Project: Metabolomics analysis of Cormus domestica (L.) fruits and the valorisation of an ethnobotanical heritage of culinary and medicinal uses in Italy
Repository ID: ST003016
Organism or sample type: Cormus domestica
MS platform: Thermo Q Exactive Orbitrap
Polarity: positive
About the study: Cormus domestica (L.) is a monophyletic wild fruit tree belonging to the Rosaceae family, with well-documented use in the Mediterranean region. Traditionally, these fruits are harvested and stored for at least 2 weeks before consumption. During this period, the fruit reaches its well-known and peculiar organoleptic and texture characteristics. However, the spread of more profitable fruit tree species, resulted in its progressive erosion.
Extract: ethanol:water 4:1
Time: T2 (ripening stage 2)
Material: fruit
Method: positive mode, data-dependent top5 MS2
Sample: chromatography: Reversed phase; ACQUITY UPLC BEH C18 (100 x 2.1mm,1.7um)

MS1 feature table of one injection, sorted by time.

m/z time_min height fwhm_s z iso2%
249.185 9.24 5.3e6 3 1 -
271.167 9.24 2.0e6 4 - -
301.177 9.24 1.3e6 3 - -
119.085 9.24 9.3e5 5 - -
306.279 9.26 5.8e6 3 - -
365.277 9.26 5.6e6 3 1 -
343.295 9.26 5.5e6 3 1 -
378.321 9.26 1.0e6 3 - -
453.336 9.27 3.7e6 6 - -
309.203 9.27 2.7e6 4 - -
256.263 9.27 1.7e6 4 - -
281.172 9.27 1.5e6 5 - -
506.384 9.27 1.0e6 6 - -
295.226 9.28 9.5e5 6 - -
205.158 9.28 6.9e5 6 - -
335.219 9.30 4.2e6 5 1 -
219.174 9.30 1.3e6 4 - -
393.261 9.30 1.2e6 8 - -
333.203 9.30 1.2e6 6 - -
363.250 9.30 6.7e5 26 - -
191.085 9.31 5.3e6 3 1 -
277.120 9.31 1.6e6 3 - -
279.193 9.31 1.4e6 23 - -
221.151 9.32 1.8e6 3 - -
225.182 9.32 1.4e6 3 - -
457.277 9.32 8.3e5 4 - -
349.235 9.34 1.7e6 7 - -
163.075 9.35 4.4e6 4 1 -
318.315 9.35 3.7e6 3 - -
273.146 9.35 3.3e6 4 - -
195.102 9.35 3.1e6 3 - -
381.261 9.35 1.8e6 11 1 -
343.154 9.35 1.3e6 5 - -
185.057 9.35 1.1e6 4 - -
289.214 9.35 1.0e6 4 - -
267.232 9.35 7.5e5 4 - -
177.091 9.35 7.4e5 9 - -
203.045 9.35 6.7e5 10 - -
509.324 9.37 6.1e6 4 1 -
379.245 9.37 2.7e6 5 1 -
200.201 9.37 1.5e6 3 - -
469.331 9.37 6.9e5 4 - -
161.096 9.38 3.0e6 6 1 -
255.193 9.38 1.6e6 8 - -
487.341 9.38 1.2e6 5 - -
349.141 9.38 1.0e6 3 - -
201.088 9.39 3.4e6 3 - -
159.117 9.39 2.9e6 3 - -
177.127 9.39 1.4e6 3 - -
305.151 9.39 1.3e6 3 - -
284.222 9.39 1.2e6 3 - -
175.112 9.39 1.0e6 3 - -
193.122 9.39 8.4e5 6 - -
312.253 9.39 7.9e5 3 - -
255.243 9.41 1.6e6 3 - -
273.182 9.41 1.2e6 4 - -
251.164 9.42 1.2e6 4 - -
137.060 9.42 7.4e5 5 - -
173.078 9.43 1.3e6 31 - -
163.039 9.45 7.3e6 4 - -
181.049 9.45 5.9e6 4 - -
579.292 9.45 5.0e6 2 - -
317.115 9.45 3.5e6 3 - -
324.217 9.45 2.8e6 3 - -
338.232 9.45 2.6e6 2 - -
453.336 9.45 1.7e6 3 - -
489.357 9.45 1.4e6 3 - -
363.111 9.45 1.2e6 2 - -
223.096 9.45 1.1e6 3 - -
135.080 9.45 8.7e5 4 - -
191.143 9.45 7.1e5 7 - -
361.198 9.45 6.7e5 3 - -
145.049 9.46 7.3e6 10 - -
286.274 9.46 9.6e5 3 - -
515.551 9.47 7.3e6 3 - -
349.271 9.47 4.7e6 4 1 -
280.261 9.47 3.7e6 3 - -
147.065 9.47 2.5e6 101 - -
455.159 9.47 1.9e6 3 - -
450.204 9.47 1.3e6 3 - -
278.248 9.47 8.7e5 4 - -
149.096 9.47 7.5e5 5 - -
313.143 9.48 2.9e6 4 1 -
326.245 9.48 2.0e6 4 - -
98.984 9.48 1.5e6 8 - -
211.109 9.48 1.1e6 6 - -
309.279 9.48 8.6e5 3 - -
318.240 9.50 4.6e6 5 1 -
296.258 9.50 1.5e6 3 - -
295.167 9.50 1.4e6 4 - -
271.220 9.50 1.2e6 2 - -
509.324 9.50 1.2e6 6 - -
487.341 9.50 9.8e5 6 - -
403.281 9.51 8.5e5 5 - -
317.115 9.52 6.8e6 4 1 -
324.216 9.52 4.9e6 4 - -
338.232 9.52 4.2e6 4 - -
259.190 9.52 2.8e6 4 - -
310.235 9.52 2.5e6 2 - -
369.128 9.52 2.4e6 3 - -
363.111 9.52 2.4e6 4 - -
121.028 9.52 1.5e6 3 - -
310.201 9.52 1.2e6 3 - -
323.219 9.52 1.2e6 6 - -
481.204 9.52 1.1e6 6 - -
395.138 9.52 8.7e5 2 - -
251.200 9.54 5.8e6 4 - -
377.266 9.54 2.6e6 9 1 -
191.179 9.54 1.5e6 3 - -
347.255 9.55 1.5e6 4 - -
277.214 9.55 1.1e6 9 - -
258.279 9.58 4.9e6 3 - -
493.329 9.58 3.3e6 3 1 -
471.346 9.58 1.1e6 3 - -
425.341 9.58 7.9e5 3 - -
361.222 9.59 6.9e6 4 1 -
91.054 9.59 3.9e6 3 - -
348.326 9.59 3.7e6 3 1 -
91.052 9.59 1.9e6 3 - -
83.082 9.59 1.8e6 3 - -
293.245 9.59 1.3e6 6 - -
240.268 9.59 1.1e6 3 - -
315.195 9.59 9.0e5 3 - -
116.989 9.59 8.3e5 7 - -
359.255 9.59 7.8e5 4 - -
399.178 9.59 7.0e5 3 - -
337.272 9.59 7.0e5 4 - -
495.344 9.60 2.7e6 3 1 -
378.249 9.60 2.1e6 3 - -
222.183 9.62 4.4e6 3 - -
293.172 9.62 2.9e6 3 - -
141.958 9.62 2.1e6 5 - -
291.193 9.62 1.6e6 4 - -
293.209 9.63 6.2e6 4 1 -
285.242 9.63 2.8e6 4 - -
271.227 9.63 1.4e6 4 - -
473.362 9.67 2.3e6 5 1 -
455.352 9.67 1.8e6 3 - -
287.198 9.67 1.3e6 3 - -
191.179 9.67 8.4e5 6 - -
423.308 9.67 7.5e5 7 - -
365.266 9.68 4.2e6 6 1 -
493.329 9.68 1.8e6 3 - -
296.258 9.68 1.1e6 6 - -
275.198 9.68 8.1e5 6 - -
311.219 9.70 9.1e5 4 - -
303.169 9.71 2.0e6 3 - -
235.166 9.71 1.2e6 3 - -
145.049 9.73 6.8e6 25 - -
313.274 9.73 2.8e6 4 - -
203.049 9.73 1.5e6 8 - -
265.177 9.73 1.5e6 3 - -
299.258 9.73 1.5e6 5 - -
379.282 9.73 1.2e6 6 - -
281.247 9.73 1.1e6 6 - -
347.219 9.73 1.0e6 5 - -
305.245 9.73 9.3e5 9 - -
171.099 9.73 9.0e5 53 - -
339.250 9.73 7.8e5 3 - -
467.349 9.74 2.3e6 3 - -
214.216 9.74 2.1e6 3 - -
320.256 9.75 5.6e6 4 1 -
342.300 9.75 5.5e6 4 1 -
310.238 9.75 3.4e6 3 - -
280.263 9.75 2.1e6 4 - -
141.958 9.75 1.9e6 10 - -
255.232 9.75 1.6e6 6 - -
345.203 9.75 1.3e6 6 - -
419.313 9.75 7.6e5 3 - -
290.233 9.76 4.7e6 3 - -
291.193 9.76 2.9e6 5 1 -
231.159 9.76 2.8e6 3 - -
349.235 9.76 2.8e6 6 1 -
511.339 9.76 1.9e6 4 1 -
311.162 9.76 1.3e6 5 - -
107.049 9.76 1.3e6 3 - -
139.112 9.76 1.2e6 5 - -
318.264 9.76 1.1e6 2 - -
228.232 9.76 1.0e6 3 - -
121.101 9.76 8.3e5 5 - -
391.245 9.76 6.7e5 4 - -
283.149 9.78 4.6e6 3 - -
361.271 9.78 4.4e6 4 1 -
305.131 9.78 3.5e6 4 - -
339.289 9.78 2.6e6 3 - -
277.216 9.78 2.0e6 3 - -
107.070 9.78 1.2e6 4 - -
80.049 9.78 9.3e5 532 - -
339.191 9.78 7.3e5 5 - -
309.242 9.78 7.2e5 6 - -
478.282 9.79 2.8e6 3 - -
456.269 9.79 2.5e6 3 - -
522.308 9.79 2.4e6 3 - -
434.256 9.79 2.1e6 3 - -
453.791 9.79 1.7e6 3 - -
111.117 9.82 5.3e6 3 - -
304.248 9.82 4.4e6 4 - -
287.222 9.82 2.5e6 3 - -
157.083 9.82 1.7e6 54 - -
439.339 9.82 1.2e6 4 - -
